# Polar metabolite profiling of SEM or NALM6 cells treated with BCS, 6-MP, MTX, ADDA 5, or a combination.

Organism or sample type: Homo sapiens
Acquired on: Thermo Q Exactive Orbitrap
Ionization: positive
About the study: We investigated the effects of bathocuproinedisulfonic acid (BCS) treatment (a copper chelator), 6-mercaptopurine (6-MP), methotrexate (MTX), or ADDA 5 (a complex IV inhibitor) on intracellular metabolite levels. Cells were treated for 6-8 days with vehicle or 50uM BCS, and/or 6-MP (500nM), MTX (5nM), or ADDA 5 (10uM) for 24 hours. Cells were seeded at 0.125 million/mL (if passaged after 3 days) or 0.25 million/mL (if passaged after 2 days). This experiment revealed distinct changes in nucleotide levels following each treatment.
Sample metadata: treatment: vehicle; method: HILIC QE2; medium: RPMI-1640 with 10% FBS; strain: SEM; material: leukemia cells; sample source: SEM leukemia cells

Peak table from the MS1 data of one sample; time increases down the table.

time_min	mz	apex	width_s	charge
3.72	188.093	5.4e5	50	-
3.72	341.097	4.8e5	19	-
3.72	875.918	4.3e5	16	-
3.72	846.902	3.9e5	12	-
3.72	235.007	1.8e5	19	-
3.72	163.133	1.4e5	12	-
3.72	315.118	1.3e5	12	-
3.75	272.999	2.3e5	61	-
3.75	115.039	2.0e5	15	-
3.75	147.092	1.3e5	15	-
3.77	306.263	1.5e5	9	-
3.79	99.079	1.5e6	10	-
3.79	124.051	1.5e6	7	-
3.79	121.064	4.3e5	121	-
3.79	176.106	1.3e5	9	-
3.82	124.124	4.0e5	12	-
3.84	162.076	4.4e5	19	-
3.84	126.086	2.1e5	75	-
3.87	155.045	2.7e5	39	-
3.87	124.101	2.0e5	13	-
3.89	791.964	2.4e5	13	-
3.91	324.016	7.3e5	10	-
3.91	212.055	7.3e5	22	-
3.91	99.068	6.3e5	6	-
3.91	342.027	4.6e5	16	-
3.91	412.935	3.6e5	28	-
3.91	428.951	2.3e5	10	-
3.91	285.094	1.8e5	76	-
3.91	227.103	1.6e5	13	-
3.91	168.089	1.4e5	29	-
3.94	230.066	8.3e5	13	-
3.94	259.081	7.3e5	41	-
3.94	97.063	6.9e5	31	-
3.94	271.092	6.3e5	16	-
3.94	420.331	6.3e5	13	1
3.94	231.097	4.6e5	35	-
3.94	196.060	4.4e5	16	-
3.94	255.097	2.5e5	38	-
3.94	140.034	2.5e5	10	-
3.94	306.006	2.1e5	15	-
3.94	380.167	2.0e5	35	-
3.94	359.053	1.9e5	15	-
3.94	480.949	1.7e5	25	-
3.94	733.555	1.6e5	7	-
3.94	260.076	1.6e5	48	-
3.96	518.043	1.9e5	17	-
3.96	229.082	1.6e5	57	-
3.96	399.249	1.4e5	13	-
3.96	89.060	1.2e5	22	-
3.99	214.071	6.4e5	22	-
3.99	86.084	5.3e5	13	-
3.99	296.131	4.4e5	44	-
3.99	257.062	3.8e5	42	-
3.99	252.107	3.8e5	12	-
3.99	345.118	2.7e5	23	-
3.99	246.060	2.7e5	35	-
3.99	663.452	2.4e5	16	-
3.99	116.071	1.4e5	25	-
3.99	160.072	1.2e5	13	-
4.01	76.039	1.6e6	10	-
4.01	124.051	1.4e6	7	-
4.01	87.055	1.3e6	15	-
4.01	100.087	1.1e6	6	-
4.01	115.087	1.1e6	15	-
4.01	158.092	8.0e5	15	-
4.01	117.066	8.0e5	15	-
4.01	84.056	7.7e5	12	-
4.01	96.056	5.5e5	32	-
4.01	154.050	5.5e5	22	-
4.01	75.055	4.9e5	15	-
4.01	184.072	3.3e5	22	-
4.01	141.113	2.6e5	51	-
4.01	174.090	2.0e5	54	-
4.01	159.067	1.4e5	12	-
4.04	86.060	4.6e5	42	-
4.04	124.102	2.8e5	7	-
4.04	176.106	1.8e5	9	-
4.04	197.123	1.6e5	25	-
4.04	72.044	1.5e5	23	-
4.06	104.071	1.2e6	12	-
4.08	446.010	4.0e5	28	-
4.08	112.039	2.8e5	42	-
4.08	150.112	1.7e5	38	-
4.08	315.118	1.5e5	25	-
4.08	306.263	1.2e5	13	-
4.11	344.116	1.5e6	10	-
4.11	448.976	1.3e6	19	-
4.11	814.932	1.2e6	20	1
4.11	139.050	6.4e5	22	-
4.11	99.068	6.4e5	10	-
4.11	841.948	5.2e5	31	-
4.11	133.076	5.0e5	19	-
4.11	181.090	4.2e5	29	-
4.11	86.073	2.9e5	13	-
4.11	105.045	2.4e5	61	-
4.11	171.124	1.6e5	33	-
4.11	193.128	1.2e5	10	-
4.13	474.009	2.1e5	38	-
4.16	258.074	3.9e5	19	-
4.18	98.074	4.4e5	19	-
